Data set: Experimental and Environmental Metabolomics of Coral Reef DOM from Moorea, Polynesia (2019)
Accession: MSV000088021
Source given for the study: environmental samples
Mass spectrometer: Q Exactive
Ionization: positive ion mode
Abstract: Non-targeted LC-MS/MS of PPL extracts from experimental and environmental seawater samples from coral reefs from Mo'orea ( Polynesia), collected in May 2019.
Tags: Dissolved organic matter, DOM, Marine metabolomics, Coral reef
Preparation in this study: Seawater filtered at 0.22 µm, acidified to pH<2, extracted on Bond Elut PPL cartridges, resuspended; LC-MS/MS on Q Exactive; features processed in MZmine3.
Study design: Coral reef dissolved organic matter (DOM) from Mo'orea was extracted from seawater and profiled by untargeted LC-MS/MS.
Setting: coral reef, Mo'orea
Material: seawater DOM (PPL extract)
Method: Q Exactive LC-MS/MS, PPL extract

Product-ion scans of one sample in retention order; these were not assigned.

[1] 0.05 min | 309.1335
309.1367;999,291.1246;863,203.1067;794,245.1171;619,217.1227;587,291.1603;579,263.1292;569,133.1012;511,273.1497;507,189.0914;505,175.1116;487,245.1536;470,159.1170;417,161.0964;400,145.1014;400,135.0805;399,119.0856;397,231.1013;389

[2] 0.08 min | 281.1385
263.1288;999,217.1224;829,235.1323;659,175.1118;620,245.1171;612,189.1274;602,203.1069;582,189.0910;565,161.0963;537,133.1014;532,147.1172;531,119.0858;510,235.0961;495,107.0856;469,147.0805;405,221.1159;402,109.0650;395,131.0856;393

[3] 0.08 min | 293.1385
275.1287;999,247.1324;992,229.1224;826,201.1276;721,159.1170;692,187.1118;662,145.1014;590,215.1065;580,275.1642;562,233.1165;561,173.0968;553,205.1221;546,119.0857;491,133.1009;469,161.0961;440,219.1381;437,147.0805;431,107.0856;427

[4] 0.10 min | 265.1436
247.1325;999,265.1460;828,219.1378;703,219.1019;569,145.1012;539,159.1171;530,201.1275;506,205.1227;497,173.1329;489,119.0857;469,191.1068;448,135.0806;427,229.1224;413,131.0856;407,205.0858;389,149.0963;385,173.0962;377,177.0916;374

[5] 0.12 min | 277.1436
277.1461;999,231.1375;847,259.1329;741,217.1225;559,157.1018;537,231.1014;523,171.1168;447,213.1285;443,159.1170;442,185.1323;422,203.1063;410,189.0914;387,161.0963;373,145.1011;356,133.1012;336,259.1682;336,173.1323;328,143.0860;324

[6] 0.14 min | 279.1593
149.0237;999,233.1170;780,261.1494;591,261.1133;574,215.1071;566,173.0963;558,279.1612;539,233.1535;490,145.1013;478,119.0857;466,187.1123;466,133.1012;462,159.1170;459,191.1067;441,159.0806;426,105.0700;403,215.1432;393,219.1010;384

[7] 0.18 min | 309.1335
291.1241;999,309.1364;995,203.1067;856,263.1276;813,217.1226;800,245.1173;752,245.1536;618,161.0964;615,175.1116;546,291.1599;538,273.1491;533,119.0856;520,231.1019;517,171.1173;510,159.1169;492,189.0913;488,107.0857;486,133.1015;478

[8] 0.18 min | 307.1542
307.1563;999,289.1445;859,261.1490;699,243.1386;619,159.1172;485,145.1014;470,133.1014;440,247.1335;412,271.1332;410,201.1277;408,289.1089;402,173.0966;402,171.1170;386,215.1435;382,187.1119;366,201.0908;354,119.0858;353,215.1070;353

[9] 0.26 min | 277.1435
277.1462;999,231.1378;765,259.1323;704,217.1230;469,231.1014;451,159.1170;447,189.1272;428,185.1326;421,213.1277;411,157.1018;383,171.1173;380,189.0910;374,161.0965;365,203.1075;363,185.0964;338,145.1016;329,175.1115;322,199.1119;319

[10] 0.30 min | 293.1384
275.1292;999,247.1325;930,229.1228;871,187.1120;764,159.1170;705,145.1014;674,173.0962;672,119.0855;612,201.1277;594,215.1061;532,257.1175;500,275.1647;478,159.0806;455,219.1372;446,109.0648;439,191.1070;428,161.0965;420,173.1321;414

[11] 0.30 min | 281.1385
263.1284;999,281.1425;897,217.1224;885,235.1326;773,175.1120;635,245.1174;613,161.0964;585,189.0914;562,133.1011;560,119.0855;543,203.1068;512,107.0856;507,145.1012;500,189.1278;454,221.1159;438,147.0806;431,147.1169;425,105.0701;420

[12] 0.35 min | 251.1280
205.1224;999,233.1170;886,251.1303;816,145.1014;695,191.1067;641,177.0914;556,187.1122;551,159.1170;530,233.1529;487,119.0857;470,205.0860;462,135.0804;440,131.0856;429,133.1014;420,163.1120;404,215.1073;403,121.1015;393,163.0761;391

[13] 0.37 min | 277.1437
277.1467;999,259.1324;675,231.1379;669,217.1229;522,159.1171;498,171.1170;495,145.1014;480,161.0964;474,157.1015;463,231.1021;451,175.1121;397,213.1275;397,189.0911;376,203.1068;375,259.0969;357,147.0803;356,189.1273;355,185.1333;334

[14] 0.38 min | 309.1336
309.1356;999,291.1237;718,263.1286;647,217.1228;608,245.1175;604,203.1073;512,273.1137;490,245.1537;475,291.1598;468,175.1118;455,159.1172;449,273.1479;445,161.0966;426,189.0910;410,157.1016;401,133.1011;400,145.1013;393,171.1171;391

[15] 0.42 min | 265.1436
219.1378;999,265.1462;988,247.1322;976,159.1172;795,219.1015;763,119.0857;607,145.1013;586,247.0958;585,177.0915;571,191.1072;533,201.1275;530,173.1329;525,201.0912;519,205.1223;518,173.0965;506,159.0807;486,187.1119;463,163.0753;451

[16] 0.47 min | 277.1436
277.1465;999,231.1376;757,259.1327;692,217.1221;628,231.1014;459,145.1014;441,157.1016;426,159.1170;421,213.1271;417,171.1166;393,133.1014;383,161.0961;382,143.0857;380,119.0856;368,259.1700;350,203.1065;338,185.1327;337,187.1120;328

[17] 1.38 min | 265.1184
265.1202;999,247.1084;255,247.1446;68,219.1170;28,221.1289;27,126.0551;25,248.0921;21,188.0917;20,229.0980;19,87.0443;18,203.1184;17,95.0492;16,204.1031;16,220.0980;15,201.1277;15,170.0814;14,180.1018;14,93.0700;14

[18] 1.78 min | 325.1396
325.1418;999,307.1302;382,81.0337;139,289.1186;130,308.1163;120,163.0423;93,307.0940;89,279.1353;83,290.1010;61,261.1240;56,262.1084;55,307.1665;48,263.1400;47,168.0658;43,279.0987;42,140.0708;40,265.1196;38,280.1197;37

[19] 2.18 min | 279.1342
279.1359;999,261.1240;173,162.0915;68,233.1303;40,262.1080;30,235.1437;29,261.0898;26,243.1147;24,217.1349;22,261.1594;20,234.1124;19,95.0492;17,216.1022;16,136.0758;15,219.1164;14,111.0440;13,247.1082;13,180.1016;13

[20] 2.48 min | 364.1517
266.1754;999,364.1490;272,346.1363;36,138.0552;32,112.0758;27,311.1129;25,152.1071;24,347.1239;20

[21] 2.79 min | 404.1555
369.1184;999,351.1078;959,323.1131;791,305.1023;683,333.0971;509,341.1236;394,277.1074;361,351.1451;360,287.0917;350,259.0970;345,333.1339;330,387.1256;284,263.0920;261,309.0974;255,217.0864;244,323.0763;235,305.1386;224,291.0866;216

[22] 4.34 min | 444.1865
409.1496;999,391.1388;906,363.1443;720,345.1336;626,373.1280;430,317.1384;387,427.1633;377,349.1288;350,381.1554;336,303.1229;334,331.1179;329,299.1279;311,103.0390;310,327.1225;286,285.1124;277,257.1174;265,363.1063;261,89.0598;238

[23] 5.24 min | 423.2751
89.0598;999,133.0860;629,177.1122;245,102.0676;133,80.0546;130,87.0442;124,155.0990;83,199.1258;82,221.1384;79,124.0809;76,164.1044;38,283.1751;37,146.0939;33,131.0703;31,90.0630;29,134.0892;24,405.1502;23,239.1478;21

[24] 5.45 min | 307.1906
161.0963;999,133.1013;893,229.1586;886,173.0963;860,119.0856;835,307.1940;830,257.1537;809,215.1430;808,215.1072;795,289.1806;788,145.1013;786,187.1119;773,157.1013;756,131.0857;712,211.1482;712,159.1169;671,197.1326;641,175.1119;630

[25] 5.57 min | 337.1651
319.1555;999,337.1681;890,273.1490;808,301.1442;737,213.1274;669,157.1013;616,241.1226;578,259.1335;578,119.0856;559,171.1170;554,95.0492;546,145.1014;519,105.0700;508,199.1118;498,231.1379;494,93.0700;465,217.1221;464,320.1524;461

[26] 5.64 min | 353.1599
289.1440;999,335.1511;989,317.1387;932,229.1225;833,336.1501;745,243.1382;692,215.1071;680,353.1639;678,145.1012;603,187.1118;603,119.0856;601,275.1283;601,257.1175;597,109.0649;592,271.1331;588,161.0963;577,173.0964;570,159.1170;564

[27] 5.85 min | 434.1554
138.1278;999,434.1554;851,306.2431;125,381.1550;22,109.0649;22,367.1385;21,417.1445;20

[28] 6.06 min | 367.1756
331.1545;999,303.1597;960,349.1656;927,229.1226;827,350.1666;813,285.1490;787,271.1332;759,243.1385;755,367.1782;721,107.0856;717,157.1013;695,109.0649;679,289.1441;657,119.0856;650,332.1565;642,145.1013;640,215.1072;639,173.0962;619

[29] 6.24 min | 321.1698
321.1721;999,303.1612;766,243.1390;511,257.1547;487,285.1497;478,105.0700;435,303.1289;423,229.1222;412,157.1014;407,145.1013;403,197.1326;401,159.1170;378,119.0856;373,275.1353;366,215.1430;362,173.0963;361,215.1070;356,171.1170;348

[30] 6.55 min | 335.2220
185.1326;999,299.2010;960,317.1750;957,145.1012;936,107.0856;856,317.2120;844,133.1013;818,119.0856;775,159.1170;749,95.0856;747,157.1013;726,109.1013;687,243.1383;680,171.1170;678,105.0700;666,131.0856;654,173.0962;642,317.1387;618

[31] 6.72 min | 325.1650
127.0754;999,307.1544;912,233.1174;700,247.1333;669,187.1120;619,229.1226;598,275.1281;564,109.0649;558,261.1489;552,289.1439;528,81.0701;475,119.0856;459,159.1170;458,325.1658;430,205.1226;423,139.0755;418,107.0856;416,219.1379;412

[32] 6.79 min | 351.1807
333.1712;999,351.1829;821,287.1654;731,315.1603;694,145.1013;657,157.1014;641,171.1171;639,273.1498;634,107.0856;627,213.1277;597,119.0856;575,159.1171;559,245.1549;539,227.1433;526,315.1970;526,185.1326;522,133.1013;519,109.0649;513

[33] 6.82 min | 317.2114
317.2148;999,299.2011;645,145.1013;558,105.0700;554,133.1013;494,247.1695;451,119.0856;427,131.0856;417,157.1014;382,229.1588;373,107.0857;368,95.0856;362,109.1013;360,161.0963;347,185.1326;333,189.1274;325,81.0701;321,143.0856;318

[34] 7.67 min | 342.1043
324.0937;999,285.0100;326,284.0260;133,268.9786;120,342.1042;95,308.0623;83,303.0205;51,282.0468;42,307.1541;37,283.0308;34,266.0150;29,292.0311;28,325.1645;23,293.1386;23,266.9990;22

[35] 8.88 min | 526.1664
187.1483;999,413.0985;964,215.1434;721,197.1328;681,403.1137;664,385.1027;650,109.0649;602,185.1326;598,171.1170;597,107.0857;570,145.1013;553,109.1013;549,119.0857;542,131.0857;521,157.1015;504,133.1013;482,105.0701;460,159.1171;459

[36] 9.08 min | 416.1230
324.0936;999,398.1125;273,359.0288;191,91.0575;184,416.1232;135,284.0259;103,250.0747;72,308.0622;69,342.9975;47,282.0465;36,324.9864;34,292.0309;23

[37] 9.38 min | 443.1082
183.1170;999,357.0351;967,119.0856;777,109.1013;766,95.0856;725,157.1014;725,143.0857;697,145.1013;685,131.0856;681,171.1170;675,209.1330;667,159.1171;663,105.0700;660,81.0701;658,195.1171;651,147.0806;637,107.0856;618,123.0805;617

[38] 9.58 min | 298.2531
298.2530;999,163.0754;427,105.0335;200,101.0598;170,95.0855;14,81.0701;13,263.1642;11,203.1434;11,231.1381;10,109.1012;10,249.1490;9,83.0856;9

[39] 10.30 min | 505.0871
418.9960;999,91.0575;406,167.0558;285,149.0452;174,402.9646;148,400.9850;137,489.0571;46,299.0624;45,95.0857;35,107.0857;33,119.0857;29,109.1014;28,81.0701;26,133.1013;25,93.0701;24,344.9776;24,121.1014;23,145.1013;22

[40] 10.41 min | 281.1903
281.1927;999,221.1327;298,239.1432;121,225.1276;106,147.1169;77,169.1013;73,197.1325;73,179.0856;68,119.0856;68,263.1798;67,95.0856;67,105.0699;65,231.2108;64,81.0701;64,253.1953;57,155.0855;49,183.1168;48,119.0492;45

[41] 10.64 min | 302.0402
245.9778;999,302.0405;324,119.0731;110,175.1358;86

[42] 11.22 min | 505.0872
418.9958;999,91.0575;372,167.0558;272,149.0452;163,402.9649;155,400.9854;129,299.0625;91,489.0546;37,81.0700;22,344.9762;21

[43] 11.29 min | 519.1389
299.0622;999,167.0557;330,344.9771;223,91.0575;205,149.0451;197,415.0374;122,281.0513;113,283.0311;89,359.0291;88,239.0953;85,225.0432;58,223.0640;41,221.0845;33

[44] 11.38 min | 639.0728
534.9705;999,167.0556;676,149.0450;418,91.0575;389,552.9808;329,418.9959;208,239.0951;116,460.9497;89,299.0625;62,623.0439;61,518.9383;55,310.3098;48,478.9630;45,536.9457;40,225.0440;28,400.9842;27,402.9660;27,221.0852;25

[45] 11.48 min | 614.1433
299.0621;999,91.0575;809,167.0557;643,149.0450;350,418.9960;348,475.0035;340,359.0288;311,355.0704;293,563.0741;171,285.0099;134,344.9771;128,493.0149;123,281.0508;117,415.0368;108,225.0432;106,239.0948;92,223.0636;66,400.9844;54

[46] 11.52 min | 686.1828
299.0620;999,355.0703;909,223.0639;479,225.0432;452,91.0575;413,285.0099;363,359.0298;190,371.1008;145,373.0815;144,429.0903;132,297.0827;108,281.0514;101,303.0208;92,268.9792;81,227.0228;69,283.0303;67,167.0554;45,149.0449;36

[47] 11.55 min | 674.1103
534.9708;999,167.0557;836,91.0575;465,149.0451;381,552.9816;327,623.0421;304,418.9962;262,239.0953;119,460.9521;111,299.0622;102,225.0436;98,223.0641;60,478.9622;54,639.0759;45,518.9420;37,536.9474;32,400.9829;32,359.0277;31

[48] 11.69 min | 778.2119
355.0702;999,299.0620;953,223.0640;666,91.0575;624,359.0292;470,225.0430;454,285.0103;410,429.0893;302,371.1029;199,167.0557;195,373.0810;111,149.0451;107,281.0508;107,303.0194;92,268.9789;91,227.0227;82,297.0828;68,536.9712;46

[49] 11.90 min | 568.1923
299.0621;999,237.0796;854,355.0704;556,91.0575;484,285.0100;358,223.0639;307,225.0432;220,167.0557;193,371.1017;179,281.0511;117,359.0290;116,149.0451;115,344.9770;107,373.0808;89,415.0370;88,268.9786;77,303.0206;66,283.0309;63

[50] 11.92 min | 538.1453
299.0622;999,223.0640;750,225.0432;554,227.0226;121,281.0512;111,167.0557;90,91.0575;57,149.0451;49,344.9774;47,297.0829;41,283.0309;40,418.9973;36,359.0297;30,282.2780;28,415.0359;26,239.0954;21

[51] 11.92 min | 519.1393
299.0622;999,167.0555;329,344.9764;245,91.0575;221,149.0455;164,281.0511;114,359.0289;106,283.0314;89,415.0397;73,223.0642;59,239.0956;54,384.2632;49,454.9215;42,397.1742;41,512.8124;40,225.0437;37,244.9524;37,454.4113;33

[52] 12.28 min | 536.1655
299.0620;999,167.0556;298,149.0450;198,344.9769;183,91.0575;166,281.0511;135,415.0371;123,359.0289;89,239.0952;84,283.0307;75,225.0431;52,503.1078;51,223.0639;46,221.0846;33

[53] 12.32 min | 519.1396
299.0621;999,167.0557;326,344.9769;215,91.0575;212,149.0451;205,281.0512;128,415.0372;115,283.0309;104,239.0952;85,359.0296;80,225.0432;69,223.0640;36,221.0841;29

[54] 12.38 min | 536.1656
299.0619;999,167.0555;263,149.0450;193,415.0370;159,344.9767;156,281.0511;138,359.0287;95,91.0574;94,239.0951;80,503.1076;56,283.0306;52,223.0638;52,225.0431;41,221.0846;35

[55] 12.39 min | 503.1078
299.0622;999,167.0557;502,344.9769;282,91.0575;266,149.0451;261,415.0372;149,239.0950;128,359.0292;108,281.0513;107,283.0310;96,221.0848;53,503.1122;20

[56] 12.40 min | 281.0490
263.1303;999,133.1015;958,266.9995;951,81.0702;934,119.0853;923,123.0804;908,147.1169;908,217.1218;893,107.0856;845,281.0516;807,121.1014;780,245.1520;766,189.0915;714,175.1119;709,235.1329;696,109.1014;686,79.0545;662,221.1168;662

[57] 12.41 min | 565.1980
310.3108;999,282.2795;966,309.3271;321,281.2954;294,299.3063;251,327.3371;244

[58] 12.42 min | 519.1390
299.0620;999,167.0556;336,344.9769;241,91.0575;218,149.0450;198,281.0512;129,283.0306;114,415.0372;109,359.0289;96,239.0952;83,225.0432;67,223.0641;37,221.0841;29,266.9993;21

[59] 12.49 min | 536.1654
299.0620;999,167.0556;276,149.0450;191,344.9767;173,415.0370;143,281.0511;127,91.0574;126,359.0287;96,239.0951;86,283.0307;59,503.1078;52,225.0431;49,223.0639;45,221.0844;31

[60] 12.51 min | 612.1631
299.0621;999,355.0703;393,223.0639;251,225.0432;232,91.0575;174,285.0097;134,357.0687;125,297.0829;121,281.0511;116,373.0804;58,283.0303;52,239.0952;52,356.0712;50,227.0223;48,301.0602;39,287.0079;35,167.0558;30,268.9780;28

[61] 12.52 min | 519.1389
299.0622;999,167.0556;362,91.0575;224,344.9770;213,149.0451;204,281.0515;111,283.0311;111,415.0367;101,239.0952;86,359.0289;74,225.0433;62,223.0635;43,267.0002;26,221.0849;24

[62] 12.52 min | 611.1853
356.0711;999,91.0575;837,355.0705;702,285.0100;454,239.0954;441,299.0621;426,286.0103;331,300.0629;322,167.0557;252,240.0960;228,374.0823;151,419.9966;144,221.0851;132,149.0452;124,373.0809;106,268.9790;106,222.0854;83,303.0205;82

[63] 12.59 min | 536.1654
299.0620;999,167.0556;280,149.0450;185,344.9768;170,91.0574;150,415.0370;141,281.0511;135,359.0287;91,239.0951;81,283.0306;63,225.0431;51,503.1077;51,223.0638;46,221.0845;34

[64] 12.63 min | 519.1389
299.0620;999,167.0557;360,91.0575;265,344.9768;217,149.0451;202,283.0312;129,281.0525;121,239.0952;97,359.0308;91,415.0342;85,225.0432;59,238.2175;32,223.0634;31,267.0005;29,221.0842;27,285.0093;21,259.7698;21

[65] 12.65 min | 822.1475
91.0575;999,167.0556;700,299.0622;466,239.0951;397,149.0451;374,418.9962;342,355.0705;327,594.9376;270,344.9768;215,460.9533;205,225.0429;204,549.0227;189,415.0365;188,489.0578;144,608.9880;132,683.0024;132,478.9629;130,359.0286;129

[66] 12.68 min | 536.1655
299.0621;999,167.0556;284,149.0451;191,344.9770;168,91.0575;154,281.0512;128,415.0372;128,359.0291;88,239.0953;77,283.0309;66,225.0434;50,503.1077;48,223.0638;41,221.0848;27

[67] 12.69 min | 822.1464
91.0575;999,167.0557;768,299.0622;387,149.0451;352,239.0952;344,418.9966;318,344.9770;272,460.9515;223,355.0699;216,225.0431;200,594.9396;194,608.9896;163,415.0390;160,478.9630;146,549.0218;141,359.0294;128,534.9703;122,475.0046;116

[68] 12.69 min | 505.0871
418.9958;999,91.0575;402,167.0557;280,402.9645;154,149.0451;148,400.9837;111,489.0547;33,344.9767;27,114.0737;26

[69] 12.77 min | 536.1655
299.0621;999,167.0556;277,344.9770;169,149.0451;162,91.0575;145,415.0368;143,281.0511;131,359.0290;96,239.0953;80,283.0309;61,225.0431;53,503.1083;50,223.0641;45,221.0845;30

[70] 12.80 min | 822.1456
91.0575;999,167.0556;773,418.9952;518,299.0622;441,149.0450;319,344.9775;318,239.0950;287,225.0428;260,460.9529;214,594.9379;183,415.0383;176,489.0536;172,355.0706;150,534.9689;144,223.0638;137,285.0107;132,359.0289;131,478.9632;119

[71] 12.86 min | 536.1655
299.0621;999,167.0556;257,344.9770;174,149.0450;160,91.0575;141,415.0370;138,281.0512;127,359.0288;90,239.0950;77,503.1092;56,223.0640;54,283.0307;51,225.0432;48,221.0854;24

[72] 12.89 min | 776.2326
355.0703;999,299.0620;923,91.0574;841,359.0288;677,285.0099;639,223.0639;347,371.1015;304,225.0431;299,167.0556;287,429.0890;254,149.0450;166,268.9785;146,373.0810;130,281.0510;119,303.0204;108,297.0827;85,341.0171;67,342.9977;65

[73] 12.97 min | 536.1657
299.0623;999,167.0557;263,149.0451;167,344.9771;161,415.0371;145,91.0575;134,281.0515;108,359.0284;98,239.0954;82,283.0307;59,225.0427;49,503.1075;48,223.0646;48,221.0843;28

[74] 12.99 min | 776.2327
355.0700;999,299.0619;852,91.0575;847,359.0294;663,285.0100;638,223.0641;331,429.0901;319,167.0555;297,371.1014;293,225.0433;275,373.0809;173,149.0453;136,268.9796;135,281.0517;131,303.0215;104,297.0834;93,415.0357;77,283.0305;63
